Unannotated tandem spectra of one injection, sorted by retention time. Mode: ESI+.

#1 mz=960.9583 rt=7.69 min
strong (>30%): 89.057 134.999 208.173 226.953 270.969 413.218 486.836 618.862 688.785 704.556 741.358 821.635 890.719
medium (5-30%): 464.167 684.902 852.734 957.635 957.986

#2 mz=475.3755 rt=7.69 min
strong (>30%): 133.047 135.000 149.041 167.054 200.941 207.029 207.064 222.083 223.063 224.057 225.080 279.081 292.892 295.175 313.197 382.838 386.175 473.330

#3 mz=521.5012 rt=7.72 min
strong (>30%): 203.116 239.130 304.091 305.261 320.891 373.792 404.470 407.827 418.946 431.396 442.495 451.479 489.475 493.096 498.476 507.505 508.002 519.846

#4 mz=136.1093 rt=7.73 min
strong (>30%): 106.063 120.080 121.086
medium (5-30%): 91.053 94.067 95.079 106.960 107.069 108.079 118.062 120.936 134.092

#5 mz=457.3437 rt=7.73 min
strong (>30%): 457.341
medium (5-30%): 162.941 234.928 251.073 258.910 263.196 292.890 294.854 302.050 313.209 316.883 323.138 332.891 336.915 354.820 394.827 414.125 435.324

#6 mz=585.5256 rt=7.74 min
strong (>30%): 304.256
medium (5-30%): 135.972 174.939 185.028 220.931 266.893 301.145 302.247 305.262 305.905 306.239 306.250 306.264 376.919 459.241 462.831 492.778 583.364

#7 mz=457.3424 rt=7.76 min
strong (>30%): 151.064 189.015 194.089 207.072 223.102 230.997 244.921 274.908 292.899 306.960 314.386 343.183 393.381 394.882 417.176 441.315 455.295 457.341

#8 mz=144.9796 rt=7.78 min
strong (>30%): 103.952 106.001 121.963 124.012
medium (5-30%): 105.950 106.064 122.011 122.967 123.962 124.031 131.957 132.958 134.006 134.953 142.021

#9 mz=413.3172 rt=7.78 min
strong (>30%): 313.200 413.317
medium (5-30%): 140.958 181.022 183.027 258.910 266.961 284.876 292.892 295.190 302.881 310.861 314.842 334.862 339.206 341.232 354.872 385.147

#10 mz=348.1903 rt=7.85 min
strong (>30%): 219.171 317.138 335.155
medium (5-30%): 186.911 193.028 229.970 235.035 239.868 246.897 252.905 277.919 303.151 303.179 311.672 315.170 318.209 320.150 320.895

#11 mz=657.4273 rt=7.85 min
strong (>30%): 267.121 323.178
medium (5-30%): 107.044 135.003 163.111 180.094 208.116 259.160 323.245 324.182 379.242 393.290 415.168 416.169 471.214 527.294 528.304 529.840

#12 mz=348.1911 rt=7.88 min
strong (>30%): 119.081 130.999 137.123 145.990 191.053 208.949 219.176 220.169 254.903 263.157 266.136 288.867 289.165 302.882 309.193 317.126 319.239 335.149

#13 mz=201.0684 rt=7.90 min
strong (>30%): 122.945 130.965 148.976 157.096 158.965 186.088
medium (5-30%): 97.989 100.072 102.945 120.952 128.925 140.953 150.946 150.968 157.960 174.106 177.022 196.896

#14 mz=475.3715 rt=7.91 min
strong (>30%): 133.050 193.081 194.111 201.048 207.065 221.076 223.063 225.054 225.076 242.938 249.128 303.009 311.050 324.846 339.204 431.041 436.820 473.341

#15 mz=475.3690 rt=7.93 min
strong (>30%): 149.043 167.047 189.012 207.069 209.070 221.079 223.059 224.060 225.068 251.951 288.204 296.192 334.858 342.885 363.168 432.335 473.267 473.307

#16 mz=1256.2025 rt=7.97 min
strong (>30%): 335.215 336.220
medium (5-30%): 335.955 337.142 337.222 363.152 551.869 944.005 1092.595 1107.069 1127.224 1143.660 1145.175 1148.160 1152.703 1153.122 1159.504 1169.038

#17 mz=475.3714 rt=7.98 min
strong (>30%): 133.039 150.006 167.047 202.059 207.038 207.065 208.070 223.057 225.053 225.086 227.077 281.874 292.886 302.926 331.215 346.869 385.217 473.314

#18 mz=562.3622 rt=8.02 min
strong (>30%): 235.129 263.122 270.976 293.247 330.007 356.892 360.881 378.888 382.893 390.874 498.485 498.818 504.269 505.248 536.530 550.846 560.439 562.360

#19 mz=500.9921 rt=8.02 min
strong (>30%): 107.964 158.961 193.083 226.950 266.139 277.150 298.900 310.243 385.835 386.848 396.878 404.158 420.884 441.876 454.812 456.159 458.842 499.320

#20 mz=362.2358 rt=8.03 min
strong (>30%): 188.917 234.925 268.309 292.899 298.890 302.888 321.872 340.920 356.911 362.238
medium (5-30%): 234.087 239.085 243.056 320.898 347.151
weak (<5%): 132.910

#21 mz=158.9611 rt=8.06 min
strong (>30%): 145.070 146.081 156.080
medium (5-30%): 122.949

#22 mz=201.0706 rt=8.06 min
strong (>30%): 114.085 124.943 128.115 131.971 132.965 138.966 139.951 140.956 148.976 158.967 159.970 160.966 168.963 176.971 198.901
medium (5-30%): 141.957 160.991

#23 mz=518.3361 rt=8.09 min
strong (>30%): 226.950 243.936 269.131 316.925 321.009 322.862 334.283 360.261 395.990 402.862 437.165 439.198 451.998 472.830 506.904 516.393 518.338
medium (5-30%): 316.900

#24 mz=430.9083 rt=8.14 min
strong (>30%): 150.043 154.050 155.022 158.967 182.086 216.915 226.946 256.842 279.081 283.108 311.292 362.850 366.856 370.885 391.988 407.064 428.332 429.229

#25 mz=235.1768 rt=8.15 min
strong (>30%): 103.050 108.999 146.093 167.917 174.045 178.160 182.912 199.918 216.929 219.098 233.080

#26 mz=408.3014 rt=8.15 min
strong (>30%): 135.002 150.077 157.103 164.104 178.116 180.102 208.167 222.908 230.934 248.161 250.174 280.066 300.835 341.236 347.147 359.231 359.269 388.827

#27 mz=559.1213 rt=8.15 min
strong (>30%): 220.928 490.783 559.122
medium (5-30%): 173.080 264.910 282.898 288.918 307.191 310.913 322.019 330.885 336.882 415.864 439.344 499.182 515.142 516.312 556.282

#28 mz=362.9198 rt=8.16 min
strong (>30%): 123.077 158.964 218.939 226.949 242.049 246.909 256.903 278.900 279.208 282.058 295.186 300.882 302.877 312.192 347.184 361.142 361.244 361.271

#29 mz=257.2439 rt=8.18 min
strong (>30%): 103.079 127.005 137.042 165.054 200.914 217.912 234.935 236.936 254.294
medium (5-30%): 199.179 252.943
weak (<5%): 67.888

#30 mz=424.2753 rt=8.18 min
strong (>30%): 295.187 313.200 314.204 315.198 331.206 332.230
medium (5-30%): 97.043 149.043 153.051 220.935 257.167 296.048 296.200 309.987 311.001 371.138 372.170 375.271

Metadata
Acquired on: maXis
Study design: Mucus samples from cystic fibrosis patients (paired lung and sinus), non-CF sinusitis patients and healthy controls were profiled by LC-MS/MS. The design allows comparing sample site (lung vs sinus) within patients.
Run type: blank
Dataset: CF sinusitis samples
Repository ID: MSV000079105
